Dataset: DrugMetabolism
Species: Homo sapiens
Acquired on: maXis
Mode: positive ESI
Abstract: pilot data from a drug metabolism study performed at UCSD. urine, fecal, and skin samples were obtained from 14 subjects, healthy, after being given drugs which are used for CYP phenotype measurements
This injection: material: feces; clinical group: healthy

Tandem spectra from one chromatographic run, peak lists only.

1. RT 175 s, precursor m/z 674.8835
m/z 89.055 I 0.36
m/z 133.083 I 0.68
m/z 177.109 I 0.38
m/z 243.123 I 0.21
m/z 261.131 I 0.17
m/z 287.149 I 0.20
m/z 305.156 I 0.21
m/z 375.202 I 0.17
m/z 393.209 I 0.17
m/z 481.261 I 0.33
m/z 663.892 I 0.17
m/z 666.371 I 1.00
m/z 666.874 I 0.76
m/z 667.376 I 0.27

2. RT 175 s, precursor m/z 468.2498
m/z 89.055 I 0.02
m/z 133.084 I 0.02
m/z 177.108 I 0.01
m/z 180.105 I 0.02
m/z 270.137 I 0.02
m/z 271.144 I 0.03
m/z 285.157 I 0.03
m/z 343.166 I 0.10
m/z 344.173 I 0.66
m/z 345.177 I 0.17
m/z 346.183 I 0.03
m/z 466.294 I 0.02
m/z 468.250 I 1.00

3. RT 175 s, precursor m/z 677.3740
m/z 89.056 I 0.16
m/z 133.083 I 0.22
m/z 175.100 I 0.04
m/z 177.111 I 0.12
m/z 243.125 I 0.03
m/z 331.177 I 0.03
m/z 375.201 I 0.03
m/z 666.373 I 0.09
m/z 666.875 I 0.03
m/z 674.357 I 0.23
m/z 674.864 I 0.10
m/z 675.375 I 0.07
m/z 675.861 I 0.04
m/z 677.364 I 1.00

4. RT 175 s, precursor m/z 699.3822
m/z 89.056 I 0.07
m/z 133.084 I 0.09
m/z 177.111 I 0.05
m/z 305.159 I 0.02
m/z 393.210 I 0.02
m/z 437.236 I 0.03
m/z 481.262 I 0.04
m/z 525.289 I 0.03
m/z 688.387 I 0.14
m/z 688.888 I 0.08
m/z 696.367 I 0.22
m/z 696.873 I 0.21
m/z 697.375 I 0.10
m/z 699.377 I 1.00

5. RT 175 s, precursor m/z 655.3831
m/z 87.040 I 0.16
m/z 89.056 I 0.54
m/z 133.084 I 1.00
m/z 177.111 I 0.35
m/z 239.144 I 0.18
m/z 257.071 I 0.15
m/z 283.176 I 0.16
m/z 327.196 I 0.15
m/z 371.233 I 0.28
m/z 449.145 I 0.40
m/z 644.863 I 0.17
m/z 652.339 I 0.39
m/z 652.847 I 0.20
m/z 653.352 I 0.21

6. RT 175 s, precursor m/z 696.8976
m/z 89.056 I 0.65
m/z 133.085 I 0.85
m/z 177.109 I 0.35
m/z 180.102 I 0.26
m/z 327.202 I 0.31
m/z 393.212 I 0.19
m/z 437.233 I 0.32
m/z 525.291 I 0.19
m/z 677.896 I 0.20
m/z 685.922 I 0.21
m/z 688.384 I 1.00
m/z 688.890 I 0.95
m/z 689.384 I 0.45
m/z 694.418 I 0.22

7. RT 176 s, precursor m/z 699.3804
m/z 89.056 I 0.07
m/z 133.085 I 0.16
m/z 177.110 I 0.06
m/z 221.138 I 0.03
m/z 243.122 I 0.02
m/z 283.175 I 0.03
m/z 481.265 I 0.03
m/z 493.178 I 0.03
m/z 688.388 I 0.07
m/z 688.891 I 0.04
m/z 696.369 I 0.17
m/z 696.874 I 0.15
m/z 697.374 I 0.06
m/z 699.377 I 1.00

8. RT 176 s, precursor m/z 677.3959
m/z 89.057 I 0.59
m/z 133.085 I 1.00
m/z 155.072 I 0.15
m/z 175.094 I 0.14
m/z 177.111 I 0.49
m/z 283.177 I 0.18
m/z 327.199 I 0.14
m/z 331.177 I 0.17
m/z 375.202 I 0.16
m/z 415.258 I 0.22
m/z 666.377 I 0.26
m/z 674.355 I 0.63
m/z 674.866 I 0.21
m/z 675.350 I 0.15

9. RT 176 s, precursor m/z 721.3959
m/z 89.056 I 0.02
m/z 133.084 I 0.06
m/z 177.111 I 0.03
m/z 305.161 I 0.02
m/z 331.173 I 0.01
m/z 437.235 I 0.02
m/z 481.263 I 0.02
m/z 710.398 I 0.07
m/z 710.903 I 0.05
m/z 711.402 I 0.01
m/z 718.381 I 0.15
m/z 718.886 I 0.16
m/z 719.398 I 0.07
m/z 721.390 I 1.00

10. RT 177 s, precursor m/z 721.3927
m/z 87.040 I 0.02
m/z 89.057 I 0.09
m/z 133.084 I 0.15
m/z 177.111 I 0.06
m/z 221.139 I 0.04
m/z 305.161 I 0.02
m/z 525.290 I 0.03
m/z 710.396 I 0.07
m/z 710.905 I 0.08
m/z 711.400 I 0.04
m/z 718.383 I 0.16
m/z 718.894 I 0.16
m/z 719.398 I 0.11
m/z 721.391 I 1.00

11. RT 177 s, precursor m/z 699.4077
m/z 89.056 I 0.40
m/z 133.084 I 1.00
m/z 177.112 I 0.45
m/z 239.148 I 0.17
m/z 371.229 I 0.23
m/z 474.359 I 0.87
m/z 475.363 I 0.17
m/z 492.367 I 0.23
m/z 493.174 I 0.19
m/z 688.387 I 0.22
m/z 696.366 I 0.51
m/z 696.877 I 0.43
m/z 697.379 I 0.25
m/z 697.898 I 0.17

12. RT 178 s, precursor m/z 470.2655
m/z 126.088 I 0.01
m/z 166.085 I 0.01
m/z 180.101 I 0.01
m/z 271.146 I 0.01
m/z 272.148 I 0.01
m/z 285.160 I 0.01
m/z 344.172 I 0.02
m/z 345.181 I 0.24
m/z 346.184 I 0.05
m/z 468.247 I 0.01
m/z 468.307 I 0.01
m/z 470.265 I 1.00

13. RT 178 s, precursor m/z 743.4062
m/z 89.056 I 0.09
m/z 133.084 I 0.14
m/z 177.111 I 0.09
m/z 221.137 I 0.03
m/z 437.236 I 0.03
m/z 481.258 I 0.02
m/z 525.289 I 0.02
m/z 732.415 I 0.08
m/z 732.913 I 0.05
m/z 733.416 I 0.03
m/z 740.394 I 0.18
m/z 740.905 I 0.19
m/z 741.414 I 0.11
m/z 743.403 I 1.00

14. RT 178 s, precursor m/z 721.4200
m/z 89.057 I 0.38
m/z 133.085 I 1.00
m/z 177.112 I 0.57
m/z 180.103 I 0.13
m/z 195.123 I 0.17
m/z 221.140 I 0.25
m/z 239.148 I 0.13
m/z 243.122 I 0.13
m/z 327.203 I 0.24
m/z 710.398 I 0.16
m/z 710.899 I 0.36
m/z 718.386 I 0.48
m/z 718.886 I 0.37
m/z 719.401 I 0.27

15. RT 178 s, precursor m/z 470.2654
m/z 166.088 I 0.01
m/z 180.100 I 0.01
m/z 197.106 I 0.01
m/z 271.143 I 0.01
m/z 285.160 I 0.01
m/z 303.171 I 0.01
m/z 344.173 I 0.01
m/z 345.182 I 0.24
m/z 346.130 I 0.01
m/z 346.184 I 0.04
m/z 347.183 I 0.01
m/z 468.247 I 0.01
m/z 468.309 I 0.01
m/z 470.265 I 1.00

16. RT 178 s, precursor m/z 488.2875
m/z 168.102 I 0.02
m/z 178.097 I 0.10
m/z 179.101 I 0.02
m/z 180.101 I 0.04
m/z 184.109 I 0.03
m/z 196.108 I 0.46
m/z 197.110 I 0.06
m/z 293.187 I 0.03
m/z 345.148 I 0.04
m/z 346.136 I 0.02
m/z 474.358 I 0.13
m/z 486.264 I 0.02
m/z 486.584 I 0.03
m/z 488.287 I 1.00

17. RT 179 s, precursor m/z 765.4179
m/z 89.056 I 0.06
m/z 133.083 I 0.15
m/z 177.111 I 0.08
m/z 221.137 I 0.02
m/z 349.182 I 0.03
m/z 437.237 I 0.04
m/z 525.286 I 0.03
m/z 754.428 I 0.07
m/z 754.929 I 0.07
m/z 755.429 I 0.03
m/z 762.405 I 0.17
m/z 762.921 I 0.16
m/z 763.434 I 0.08
m/z 765.416 I 1.00

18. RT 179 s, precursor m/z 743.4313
m/z 89.057 I 0.52
m/z 133.084 I 1.00
m/z 177.111 I 0.42
m/z 180.104 I 0.14
m/z 283.175 I 0.16
m/z 327.203 I 0.15
m/z 331.174 I 0.12
m/z 419.220 I 0.12
m/z 525.279 I 0.13
m/z 732.409 I 0.15
m/z 732.917 I 0.15
m/z 740.391 I 0.40
m/z 740.909 I 0.29
m/z 741.406 I 0.16

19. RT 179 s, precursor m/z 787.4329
m/z 89.056 I 0.05
m/z 133.084 I 0.09
m/z 177.110 I 0.07
m/z 349.183 I 0.03
m/z 437.238 I 0.03
m/z 470.270 I 0.05
m/z 525.291 I 0.03
m/z 776.444 I 0.07
m/z 776.940 I 0.06
m/z 777.438 I 0.03
m/z 784.423 I 0.15
m/z 784.936 I 0.20
m/z 785.452 I 0.14
m/z 787.430 I 1.00

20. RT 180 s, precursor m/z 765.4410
m/z 89.056 I 0.99
m/z 133.084 I 1.00
m/z 175.096 I 0.25
m/z 177.110 I 0.71
m/z 180.100 I 0.28
m/z 283.183 I 0.33
m/z 327.201 I 0.33
m/z 459.284 I 0.32
m/z 481.266 I 0.26
m/z 754.431 I 0.44
m/z 754.918 I 0.48
m/z 762.408 I 0.86
m/z 762.923 I 0.80
m/z 763.431 I 0.59

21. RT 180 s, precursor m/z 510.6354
m/z 87.039 I 0.11
m/z 89.056 I 1.00
m/z 133.085 I 0.77
m/z 134.085 I 0.10
m/z 155.072 I 0.16
m/z 177.115 I 0.46
m/z 180.103 I 0.24
m/z 239.149 I 0.20
m/z 283.173 I 0.15
m/z 305.184 I 0.10
m/z 327.203 I 0.14
m/z 415.256 I 0.11
m/z 494.289 I 0.13
m/z 508.233 I 0.11

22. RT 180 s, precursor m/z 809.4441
m/z 89.057 I 0.06
m/z 133.084 I 0.16
m/z 177.111 I 0.10
m/z 180.100 I 0.03
m/z 393.215 I 0.03
m/z 419.227 I 0.03
m/z 481.269 I 0.03
m/z 798.453 I 0.12
m/z 798.955 I 0.08
m/z 799.458 I 0.04
m/z 806.437 I 0.13
m/z 806.955 I 0.14
m/z 807.463 I 0.16
m/z 809.443 I 1.00

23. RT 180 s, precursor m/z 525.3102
m/z 89.056 I 0.76
m/z 133.084 I 1.00
m/z 155.068 I 0.08
m/z 177.112 I 0.32
m/z 180.106 I 0.13
m/z 221.141 I 0.10
m/z 239.152 I 0.08
m/z 283.179 I 0.15
m/z 287.153 I 0.08
m/z 321.185 I 0.13
m/z 371.221 I 0.08
m/z 415.259 I 0.08
m/z 419.227 I 0.11
m/z 523.281 I 0.09

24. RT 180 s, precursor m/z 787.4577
m/z 89.056 I 0.66
m/z 133.084 I 1.00
m/z 177.111 I 0.63
m/z 180.098 I 0.29
m/z 303.164 I 0.25
m/z 448.342 I 0.20
m/z 776.443 I 0.30
m/z 776.935 I 0.22
m/z 777.428 I 0.22
m/z 784.415 I 0.49
m/z 784.924 I 0.63
m/z 784.953 I 0.68
m/z 785.359 I 0.20
m/z 785.443 I 0.60

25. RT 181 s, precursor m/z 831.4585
m/z 89.057 I 0.06
m/z 133.085 I 0.15
m/z 177.110 I 0.09
m/z 180.103 I 0.05
m/z 283.171 I 0.04
m/z 375.202 I 0.04
m/z 495.226 I 0.03
m/z 569.313 I 0.03
m/z 820.469 I 0.05
m/z 820.968 I 0.07
m/z 828.448 I 0.12
m/z 828.955 I 0.19
m/z 829.477 I 0.17
m/z 831.455 I 1.00

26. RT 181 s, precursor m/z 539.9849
m/z 87.040 I 0.12
m/z 89.056 I 1.00
m/z 133.084 I 0.99
m/z 166.086 I 0.15
m/z 175.095 I 0.11
m/z 177.113 I 0.43
m/z 221.135 I 0.13
m/z 239.149 I 0.15
m/z 283.177 I 0.11
m/z 287.147 I 0.11
m/z 331.171 I 0.10
m/z 337.108 I 0.17
m/z 415.251 I 0.14
m/z 537.289 I 0.09

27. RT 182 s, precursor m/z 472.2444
m/z 124.074 I 0.05
m/z 166.082 I 0.06
m/z 168.065 I 0.08
m/z 180.102 I 1.00
m/z 181.105 I 0.13
m/z 293.188 I 0.11
m/z 303.170 I 0.77
m/z 304.174 I 0.20
m/z 345.148 I 0.06
m/z 346.130 I 0.09
m/z 347.161 I 0.96
m/z 348.163 I 0.16
m/z 469.308 I 0.07
m/z 472.246 I 0.68

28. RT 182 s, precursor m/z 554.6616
m/z 87.040 I 0.29
m/z 89.056 I 1.00
m/z 131.068 I 0.14
m/z 133.084 I 0.83
m/z 177.110 I 0.54
m/z 180.102 I 0.38
m/z 221.142 I 0.15
m/z 254.122 I 0.15
m/z 272.201 I 0.25
m/z 327.210 I 0.18
m/z 343.170 I 0.14
m/z 344.177 I 0.15
m/z 349.179 I 0.20
m/z 552.300 I 0.21

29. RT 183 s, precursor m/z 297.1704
m/z 83.081 I 0.39
m/z 124.074 I 0.24
m/z 125.082 I 0.26
m/z 126.089 I 1.00
m/z 127.093 I 0.13
m/z 180.104 I 0.05
m/z 211.124 I 0.12
m/z 225.138 I 0.05
m/z 267.161 I 0.08
m/z 271.142 I 0.05
m/z 283.142 I 0.08
m/z 285.159 I 0.18
m/z 286.162 I 0.07
m/z 297.170 I 0.78

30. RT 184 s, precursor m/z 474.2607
m/z 180.101 I 1.00
m/z 181.103 I 0.11
m/z 293.187 I 0.03
m/z 303.169 I 0.03
m/z 305.186 I 0.23
m/z 306.189 I 0.07
m/z 347.160 I 0.04
m/z 472.244 I 0.04
m/z 474.260 I 0.34

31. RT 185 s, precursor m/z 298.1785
m/z 83.082 I 0.51
m/z 124.073 I 0.09
m/z 125.079 I 0.06
m/z 126.088 I 1.00
m/z 127.092 I 0.13
m/z 166.086 I 0.14
m/z 168.101 I 0.07
m/z 183.087 I 0.07
m/z 211.124 I 0.08
m/z 225.142 I 0.09
m/z 268.166 I 0.09
m/z 271.143 I 0.11
m/z 285.156 I 0.08
m/z 298.179 I 0.57

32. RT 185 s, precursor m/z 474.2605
m/z 180.101 I 1.00
m/z 181.104 I 0.08
m/z 184.099 I 0.03
m/z 219.106 I 0.02
m/z 293.189 I 0.02
m/z 303.169 I 0.03
m/z 305.186 I 0.23
m/z 306.193 I 0.03
m/z 347.179 I 0.02
m/z 378.317 I 0.03
m/z 472.246 I 0.07
m/z 474.260 I 0.49

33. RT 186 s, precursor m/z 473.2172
m/z 145.100 I 0.08
m/z 168.097 I 0.08
m/z 180.101 I 0.14
m/z 191.105 I 1.00
m/z 192.109 I 0.09
m/z 219.101 I 0.88
m/z 220.104 I 0.10
m/z 259.093 I 0.06
m/z 293.183 I 0.11
m/z 303.171 I 0.07
m/z 305.184 I 0.08
m/z 345.142 I 0.06
m/z 457.281 I 0.06
m/z 471.286 I 0.06

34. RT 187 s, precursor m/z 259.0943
m/z 79.049 I 0.04
m/z 86.093 I 0.05
m/z 135.117 I 0.05
m/z 145.095 I 0.05
m/z 177.134 I 0.05
m/z 178.924 I 0.05
m/z 191.054 I 0.06
m/z 210.121 I 0.04
m/z 225.034 I 0.06
m/z 225.077 I 0.04
m/z 235.095 I 0.05
m/z 249.147 I 0.05
m/z 257.126 I 0.06
m/z 259.096 I 1.00

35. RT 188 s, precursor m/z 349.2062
m/z 126.088 I 0.31
m/z 166.085 I 0.51
m/z 170.086 I 0.41
m/z 180.104 I 0.77
m/z 188.070 I 0.27
m/z 224.128 I 1.00
m/z 243.170 I 0.31
m/z 257.191 I 0.35
m/z 266.139 I 0.32
m/z 285.182 I 0.85
m/z 291.195 I 0.36
m/z 303.197 I 0.93
m/z 347.120 I 0.30
m/z 347.159 I 0.34

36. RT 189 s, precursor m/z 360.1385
m/z 114.088 I 0.16
m/z 140.050 I 0.08
m/z 163.075 I 0.09
m/z 176.052 I 0.18
m/z 199.089 I 0.08
m/z 229.043 I 0.07
m/z 236.127 I 0.09
m/z 243.082 I 0.07
m/z 255.096 I 0.16
m/z 283.090 I 0.75
m/z 284.092 I 0.13
m/z 318.130 I 0.09
m/z 342.127 I 0.17
m/z 360.139 I 1.00

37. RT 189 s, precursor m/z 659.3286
m/z 180.100 I 0.21
m/z 209.130 I 0.33
m/z 266.095 I 0.12
m/z 294.097 I 0.21
m/z 303.176 I 0.20
m/z 305.185 I 0.20
m/z 319.128 I 0.08
m/z 433.197 I 1.00
m/z 434.204 I 0.40
m/z 627.345 I 0.11
m/z 641.312 I 0.32
m/z 642.328 I 0.25
m/z 643.331 I 0.20
m/z 659.322 I 0.17

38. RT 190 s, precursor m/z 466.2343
m/z 168.101 I 0.03
m/z 180.103 I 0.11
m/z 296.171 I 0.04
m/z 299.142 I 0.12
m/z 321.178 I 0.03
m/z 345.143 I 0.07
m/z 351.181 I 0.04
m/z 445.310 I 0.04
m/z 463.254 I 0.03
m/z 463.284 I 0.04
m/z 463.308 I 0.03
m/z 464.241 I 0.07
m/z 464.302 I 0.05
m/z 466.234 I 1.00

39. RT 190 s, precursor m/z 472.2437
m/z 180.102 I 0.02
m/z 269.128 I 0.02
m/z 287.139 I 0.06
m/z 288.143 I 0.02
m/z 329.147 I 0.04
m/z 330.138 I 0.03
m/z 345.142 I 0.05
m/z 346.151 I 0.02
m/z 347.161 I 0.18
m/z 348.162 I 0.04
m/z 412.223 I 0.06
m/z 454.228 I 0.03
m/z 470.231 I 0.02
m/z 472.245 I 1.00

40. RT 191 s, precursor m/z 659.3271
m/z 180.100 I 0.19
m/z 209.127 I 0.30
m/z 210.130 I 0.09
m/z 280.082 I 0.14
m/z 294.099 I 0.20
m/z 303.173 I 0.20
m/z 415.184 I 0.10
m/z 433.197 I 1.00
m/z 434.197 I 0.20
m/z 484.229 I 0.09
m/z 536.256 I 0.21
m/z 641.321 I 0.45
m/z 642.318 I 0.14
m/z 643.331 I 0.16

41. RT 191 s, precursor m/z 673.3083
m/z 317.151 I 0.17
m/z 412.196 I 0.15
m/z 427.151 I 0.36
m/z 445.162 I 1.00
m/z 446.164 I 0.17
m/z 530.214 I 0.15
m/z 537.267 I 0.27
m/z 548.221 I 0.14
m/z 595.280 I 0.15
m/z 637.291 I 0.16
m/z 655.288 I 0.39
m/z 656.300 I 0.26
m/z 657.310 I 0.14
m/z 673.308 I 0.38

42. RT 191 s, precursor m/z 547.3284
m/z 126.088 I 0.02
m/z 180.100 I 0.05
m/z 272.152 I 0.07
m/z 297.160 I 0.06
m/z 298.168 I 0.30
m/z 299.172 I 0.05
m/z 303.174 I 0.02
m/z 337.106 I 0.07
m/z 420.229 I 0.02
m/z 422.245 I 0.27
m/z 423.252 I 0.10
m/z 424.258 I 0.02
m/z 545.310 I 0.10
m/z 547.329 I 1.00

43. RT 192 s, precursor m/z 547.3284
m/z 180.100 I 0.04
m/z 271.138 I 0.03
m/z 272.151 I 0.06
m/z 297.161 I 0.06
m/z 298.167 I 0.19
m/z 299.170 I 0.05
m/z 305.182 I 0.03
m/z 337.103 I 0.06
m/z 421.231 I 0.03
m/z 422.245 I 0.21
m/z 423.247 I 0.08
m/z 424.260 I 0.02
m/z 545.313 I 0.10
m/z 547.327 I 1.00

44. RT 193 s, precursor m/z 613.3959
m/z 164.106 I 0.02
m/z 180.102 I 0.04
m/z 182.116 I 0.28
m/z 183.119 I 0.03
m/z 247.180 I 0.06
m/z 289.192 I 0.03
m/z 303.171 I 0.03
m/z 307.202 I 1.00
m/z 308.205 I 0.19
m/z 309.206 I 0.02

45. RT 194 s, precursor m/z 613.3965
m/z 180.101 I 0.07
m/z 182.116 I 0.25
m/z 183.119 I 0.03
m/z 247.181 I 0.07
m/z 289.190 I 0.03
m/z 303.171 I 0.04
m/z 305.185 I 0.03
m/z 307.202 I 1.00
m/z 308.205 I 0.20
m/z 309.209 I 0.02

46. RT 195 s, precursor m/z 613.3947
m/z 180.101 I 1.00
m/z 181.104 I 0.14
m/z 182.117 I 0.16
m/z 247.180 I 0.03
m/z 303.171 I 0.35
m/z 304.175 I 0.11
m/z 305.187 I 0.37
m/z 306.191 I 0.06
m/z 307.203 I 0.59
m/z 308.208 I 0.10
m/z 329.186 I 0.02
m/z 486.266 I 0.03
m/z 610.325 I 0.02
m/z 611.342 I 0.27

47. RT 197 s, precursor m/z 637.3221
m/z 180.101 I 0.65
m/z 181.106 I 0.11
m/z 303.171 I 0.85
m/z 304.173 I 0.22
m/z 343.163 I 0.17
m/z 344.170 I 0.11
m/z 347.160 I 1.00
m/z 348.163 I 0.20
m/z 468.252 I 0.16
m/z 469.252 I 0.07
m/z 478.232 I 0.08
m/z 512.236 I 0.12
m/z 635.341 I 0.09
m/z 637.326 I 0.22

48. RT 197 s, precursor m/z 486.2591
m/z 180.100 I 1.00
m/z 181.100 I 0.13
m/z 194.078 I 0.75
m/z 293.184 I 0.48
m/z 305.175 I 0.20
m/z 314.157 I 0.11
m/z 315.168 I 0.14
m/z 359.166 I 0.13
m/z 361.107 I 0.10
m/z 362.185 I 0.11
m/z 483.248 I 0.19
m/z 483.315 I 0.14
m/z 484.232 I 0.13
m/z 486.257 I 0.94

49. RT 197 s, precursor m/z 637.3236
m/z 180.100 I 0.65
m/z 303.169 I 0.96
m/z 304.173 I 0.13
m/z 329.151 I 0.12
m/z 331.163 I 0.28
m/z 343.166 I 0.13
m/z 344.171 I 0.14
m/z 347.161 I 1.00
m/z 348.163 I 0.23
m/z 468.247 I 0.17
m/z 469.254 I 0.11
m/z 512.241 I 0.14
m/z 635.341 I 0.20
m/z 637.322 I 0.31

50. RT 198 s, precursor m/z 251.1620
m/z 122.074 I 0.05
m/z 130.040 I 0.03
m/z 147.010 I 0.04
m/z 172.053 I 0.03
m/z 181.033 I 0.02
m/z 185.133 I 0.02
m/z 191.092 I 0.03
m/z 195.097 I 0.03
m/z 205.169 I 0.03
m/z 212.129 I 0.03
m/z 233.149 I 0.05
m/z 238.089 I 0.03
m/z 243.097 I 0.05
m/z 251.163 I 1.00

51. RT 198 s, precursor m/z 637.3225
m/z 180.102 I 0.63
m/z 181.106 I 0.16
m/z 303.171 I 0.86
m/z 304.173 I 0.11
m/z 305.187 I 0.11
m/z 327.167 I 0.13
m/z 331.161 I 0.25
m/z 343.164 I 0.13
m/z 345.144 I 0.10
m/z 347.162 I 1.00
m/z 348.162 I 0.12
m/z 468.251 I 0.17
m/z 635.341 I 0.15
m/z 637.318 I 0.24

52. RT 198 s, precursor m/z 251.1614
m/z 121.102 I 0.05
m/z 169.015 I 0.04
m/z 180.106 I 0.04
m/z 182.050 I 0.07
m/z 184.002 I 0.06
m/z 186.059 I 0.04
m/z 188.109 I 0.03
m/z 191.074 I 0.04
m/z 218.152 I 0.03
m/z 229.023 I 0.03
m/z 232.140 I 0.05
m/z 233.148 I 0.07
m/z 242.139 I 0.06
m/z 251.163 I 1.00

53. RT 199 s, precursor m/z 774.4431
m/z 180.100 I 0.04
m/z 303.171 I 0.03
m/z 305.186 I 0.05
m/z 345.178 I 0.03
m/z 357.181 I 0.24
m/z 358.188 I 0.03
m/z 399.227 I 0.04
m/z 470.258 I 0.05
m/z 482.270 I 0.04
m/z 649.361 I 0.21
m/z 650.359 I 0.10
m/z 651.348 I 0.03
m/z 772.422 I 0.04
m/z 774.442 I 1.00

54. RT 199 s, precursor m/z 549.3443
m/z 168.099 I 0.09
m/z 180.099 I 0.12
m/z 299.176 I 0.42
m/z 300.185 I 0.43
m/z 301.189 I 0.15
m/z 337.110 I 0.11
m/z 423.250 I 0.05
m/z 424.260 I 0.11
m/z 425.269 I 0.16
m/z 426.275 I 0.06
m/z 529.305 I 0.05
m/z 547.328 I 0.24
m/z 547.361 I 0.19
m/z 549.344 I 1.00

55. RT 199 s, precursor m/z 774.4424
m/z 180.100 I 0.11
m/z 293.187 I 0.12
m/z 357.182 I 0.21
m/z 358.183 I 0.09
m/z 375.171 I 0.08
m/z 422.225 I 0.09
m/z 470.254 I 0.07
m/z 472.265 I 0.06
m/z 649.362 I 0.18
m/z 650.364 I 0.10
m/z 735.393 I 0.06
m/z 772.380 I 0.06
m/z 772.425 I 0.06
m/z 774.444 I 1.00

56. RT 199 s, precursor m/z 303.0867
m/z 107.047 I 0.08
m/z 145.026 I 0.12
m/z 153.014 I 0.20
m/z 163.036 I 0.15
m/z 177.052 I 0.50
m/z 180.100 I 1.00
m/z 181.101 I 0.15
m/z 194.941 I 0.08
m/z 205.061 I 0.15
m/z 212.152 I 0.09
m/z 247.175 I 0.11
m/z 283.244 I 0.20
m/z 301.103 I 0.10
m/z 303.088 I 0.91

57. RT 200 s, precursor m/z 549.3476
m/z 155.096 I 0.18
m/z 166.083 I 0.13
m/z 180.100 I 0.27
m/z 221.139 I 0.16
m/z 293.188 I 0.12
m/z 299.172 I 0.29
m/z 300.181 I 0.31
m/z 301.185 I 0.16
m/z 337.107 I 0.31
m/z 424.263 I 0.14
m/z 425.264 I 0.11
m/z 426.272 I 0.18
m/z 547.352 I 0.55
m/z 549.342 I 1.00

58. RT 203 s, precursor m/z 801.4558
m/z 180.104 I 0.20
m/z 209.128 I 0.20
m/z 303.172 I 0.67
m/z 305.186 I 0.14
m/z 374.208 I 0.11
m/z 387.213 I 0.14
m/z 499.292 I 0.33
m/z 500.300 I 0.15
m/z 501.304 I 0.17
m/z 511.293 I 1.00
m/z 512.297 I 0.30
m/z 513.306 I 0.46
m/z 514.311 I 0.14
m/z 801.461 I 0.10

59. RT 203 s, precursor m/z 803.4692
m/z 180.101 I 0.45
m/z 209.128 I 0.17
m/z 303.170 I 0.60
m/z 305.186 I 0.12
m/z 374.209 I 0.13
m/z 387.215 I 0.17
m/z 499.293 I 0.63
m/z 500.293 I 0.24
m/z 501.306 I 0.36
m/z 511.293 I 1.00
m/z 512.295 I 0.50
m/z 513.307 I 0.73
m/z 514.309 I 0.18
m/z 803.473 I 0.49

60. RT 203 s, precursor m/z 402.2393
m/z 126.091 I 0.08
m/z 148.111 I 0.18
m/z 166.085 I 0.30
m/z 168.101 I 0.27
m/z 180.101 I 1.00
m/z 181.104 I 0.07
m/z 209.126 I 0.14
m/z 291.170 I 0.09
m/z 293.187 I 0.16
m/z 303.170 I 0.37
m/z 339.699 I 0.10
m/z 374.210 I 0.16
m/z 387.215 I 0.28
m/z 388.221 I 0.23
